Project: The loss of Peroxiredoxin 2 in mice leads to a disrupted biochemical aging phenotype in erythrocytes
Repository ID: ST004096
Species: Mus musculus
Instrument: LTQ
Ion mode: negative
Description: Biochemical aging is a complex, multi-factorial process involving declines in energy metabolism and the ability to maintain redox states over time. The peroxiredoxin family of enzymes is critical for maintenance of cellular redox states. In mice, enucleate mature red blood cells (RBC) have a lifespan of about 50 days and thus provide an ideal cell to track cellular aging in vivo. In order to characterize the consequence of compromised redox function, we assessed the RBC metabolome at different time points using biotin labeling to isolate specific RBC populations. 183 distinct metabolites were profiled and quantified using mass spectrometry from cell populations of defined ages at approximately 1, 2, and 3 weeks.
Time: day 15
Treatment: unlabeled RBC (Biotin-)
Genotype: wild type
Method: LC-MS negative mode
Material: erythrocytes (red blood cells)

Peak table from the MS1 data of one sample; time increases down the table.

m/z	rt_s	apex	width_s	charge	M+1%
502.4	243	1.7e3	5	-	-
417.7	243	1.6e3	3	-	-
447.2	243	1.4e3	4	-	-
449.8	243	1.3e3	2	-	-
392.0	243	1.2e3	4	-	-
542.6	243	1.0e3	2	-	-
489.2	243	9.1e2	5	-	-
350.6	243	2.6e3	5	-	-
413.7	243	1.9e3	3	-	-
222.1	243	1.7e3	3	-	-
518.2	243	1.5e3	3	-	-
646.6	243	1.4e3	3	-	-
345.7	243	1.1e3	4	-	-
260.2	243	1.1e3	5	-	-
238.1	243	1.1e3	4	-	-
443.2	243	1.0e3	3	-	-
520.0	243	9.6e2	3	-	-
219.3	243	1.3e4	3	-	-
316.1	243	8.0e3	2	-	-
118.3	243	4.2e3	3	-	-
400.8	243	3.5e3	5	1	41
321.3	243	2.6e3	3	-	-
524.6	243	2.3e3	2	-	-
293.3	243	2.1e3	4	-	-
546.6	243	1.9e3	3	-	-
429.7	243	1.9e3	4	-	-
504.7	243	1.9e3	3	1	46
454.2	243	1.9e3	3	-	-
291.0	243	1.8e3	2	-	-
753.5	243	1.8e3	2	-	-
370.5	243	1.7e3	4	-	-
550.2	243	1.7e3	3	-	-
519.0	243	1.6e3	4	-	-
623.6	243	1.6e3	2	1	29
628.7	243	1.4e3	3	-	-
528.6	243	1.4e3	4	-	-
477.0	243	1.4e3	2	-	-
526.3	243	1.2e3	4	-	-
289.0	243	1.1e3	4	-	-
380.4	243	1.0e3	5	-	-
386.2	243	9.7e2	6	-	-
573.1	243	9.3e2	3	-	-
536.4	243	9.3e2	4	-	-
316.5	244	9.4e3	3	-	-
587.7	244	8.1e3	2	-	-
205.1	244	5.1e3	3	-	-
218.1	244	3.4e3	4	-	-
357.3	244	2.2e3	2	-	-
599.5	244	2.2e3	3	-	-
532.7	244	2.1e3	3	-	-
647.6	244	2.0e3	2	-	-
409.7	244	2.0e3	3	-	-
206.2	244	1.8e3	8	-	-
469.8	244	1.8e3	3	-	-
566.2	244	1.7e3	4	-	-
517.8	244	1.6e3	4	-	-
381.3	244	1.6e3	4	-	-
422.2	244	1.5e3	2	-	-
275.2	244	1.4e3	3	-	-
445.5	244	1.4e3	5	-	-
436.9	244	1.4e3	8	-	-
296.3	244	1.4e3	3	-	-
235.1	244	1.4e3	10	-	-
262.2	244	1.3e3	9	-	-
608.3	244	1.3e3	4	-	-
860.5	244	1.3e3	2	-	-
632.7	244	1.2e3	2	-	-
474.0	244	1.2e3	3	-	-
363.1	244	1.2e3	4	-	-
464.2	244	1.2e3	5	-	-
468.6	244	1.1e3	5	-	-
712.7	244	1.1e3	2	-	-
342.8	244	1.0e3	3	-	-
408.1	244	1.0e3	4	-	-
837.4	244	9.3e2	4	-	-
218.4	244	6.4e3	3	-	-
203.0	244	5.9e3	3	-	-
221.0	244	3.3e3	3	-	-
481.4	244	2.6e3	1	-	-
689.8	244	2.0e3	4	-	-
547.2	244	1.7e3	4	-	-
715.6	244	1.6e3	3	1	28
379.8	244	1.3e3	5	-	-
374.5	244	1.3e3	4	-	-
292.1	244	1.1e3	3	-	-
352.4	244	1.1e3	3	-	-
560.0	244	9.4e2	2	-	-
220.1	245	6.9e3	3	-	-
216.3	245	2.5e3	5	-	-
358.9	245	2.1e3	4	-	-
397.7	245	1.8e3	2	-	-
467.2	245	1.7e3	1	-	-
404.1	245	1.7e3	3	-	-
142.2	245	1.5e3	9	-	-
386.9	245	1.3e3	6	-	-
420.8	245	1.3e3	3	-	-
611.5	245	1.2e3	1	-	-
674.9	245	1.2e3	3	-	-
449.2	245	1.1e3	4	-	-
496.1	245	9.7e2	3	-	-
378.2	245	9.7e2	4	-	-
267.1	245	1.7e3	3	-	-
302.9	245	1.6e3	4	-	-
479.8	245	1.6e3	6	-	-
246.1	245	1.5e3	16	-	-
395.7	245	1.5e3	10	-	-
348.3	245	1.4e3	9	-	-
194.1	245	1.4e3	7	-	-
388.8	245	1.1e3	3	-	-
530.8	245	1.1e3	4	-	-
639.6	245	9.3e2	4	-	-
111.2	246	4.1e3	4	-	-
244.1	246	2.0e3	2	-	-
332.7	246	1.2e3	4	-	-
308.6	246	1.1e3	2	-	-
519.6	246	9.5e2	2	-	-
313.2	246	8.3e3	2	-	-
268.3	246	1.4e3	4	-	-
340.3	246	1.1e3	5	-	-
686.3	246	3.0e3	2	1	36
532.3	246	1.3e3	3	-	-
556.2	246	9.2e2	3	-	-
587.8	247	5.6e3	3	1	40
326.4	247	1.1e3	5	-	-
651.4	247	9.9e2	2	-	-
301.7	247	7.3e3	4	-	-
656.5	247	1.2e3	2	-	-
481.5	247	9.6e2	18	-	-
673.1	248	1.3e3	3	-	-
415.3	248	9.4e2	5	-	-
609.0	248	9.2e2	5	-	-
224.2	248	1.3e3	7	-	-
343.9	248	1.2e3	3	-	-
482.6	248	1.0e3	5	-	-
627.5	248	9.9e2	6	-	-
342.2	248	9.8e2	5	-	-
281.2	249	1.0e4	3	-	-
272.9	249	2.4e3	10	-	-
528.1	249	1.5e3	2	-	-
394.7	249	1.2e3	11	-	-
598.3	249	9.7e2	9	-	-
384.5	249	9.3e2	5	-	-
193.1	249	1.8e3	8	-	-
448.6	249	1.2e3	3	-	-
294.1	249	1.1e3	5	-	-
387.7	249	9.8e2	1	-	-
454.4	249	9.8e2	4	-	-
381.0	249	9.3e2	5	-	-
292.1	249	9.1e2	5	-	-
314.8	250	2.8e3	2	-	-
266.6	250	1.6e3	6	-	-
458.0	250	9.7e2	5	-	-
303.8	250	9.5e2	5	-	-
162.1	250	6.8e3	3	-	-
242.9	250	3.8e3	4	-	-
442.7	250	1.8e3	1	1	47
414.5	250	1.3e3	11	-	-
280.5	250	1.2e3	5	-	-
373.5	250	1.1e3	7	-	-
501.5	250	1.1e3	2	-	-
380.4	250	9.8e2	2	-	-
312.5	251	5.1e3	14	-	-
335.5	251	1.6e3	3	-	-
343.2	251	1.5e3	9	-	-
468.7	251	1.5e3	4	-	-
462.6	251	1.2e3	6	-	-
386.7	251	9.9e2	6	-	-
325.8	251	9.4e2	3	-	-
407.6	251	9.4e2	4	-	-
313.2	251	7.9e3	4	1	25
309.0	251	1.6e3	3	-	-
387.3	251	1.3e3	3	-	-
264.4	251	2.5e3	5	-	-
476.5	251	1.6e3	14	-	-
345.1	251	1.4e3	7	-	-
479.9	251	1.1e3	3	-	-
572.3	251	9.8e2	5	-	-
338.5	251	9.6e2	8	-	-
673.3	252	2.7e3	1	-	-
503.2	252	1.5e3	2	-	-
432.6	252	1.4e3	3	-	-
303.2	252	1.3e3	3	-	-
585.9	252	1.2e3	7	-	-
576.1	252	1.1e3	6	-	-
475.7	252	1.1e3	5	-	-
537.9	252	1.0e3	5	-	-
388.5	252	9.6e2	3	-	-
398.5	252	1.7e3	6	-	-
454.6	252	9.8e2	6	-	-
368.8	252	9.7e2	4	-	-
543.2	252	9.4e2	7	-	-
504.4	253	1.8e3	2	-	-
429.0	253	1.6e3	5	-	-
452.2	253	9.9e2	1	-	-
372.8	253	2.4e3	9	-	-
315.1	253	1.7e3	3	-	-
429.4	253	1.4e3	4	-	-
395.8	253	1.4e3	7	-	-
335.8	253	1.2e3	2	-	-
348.0	253	1.1e3	4	-	-
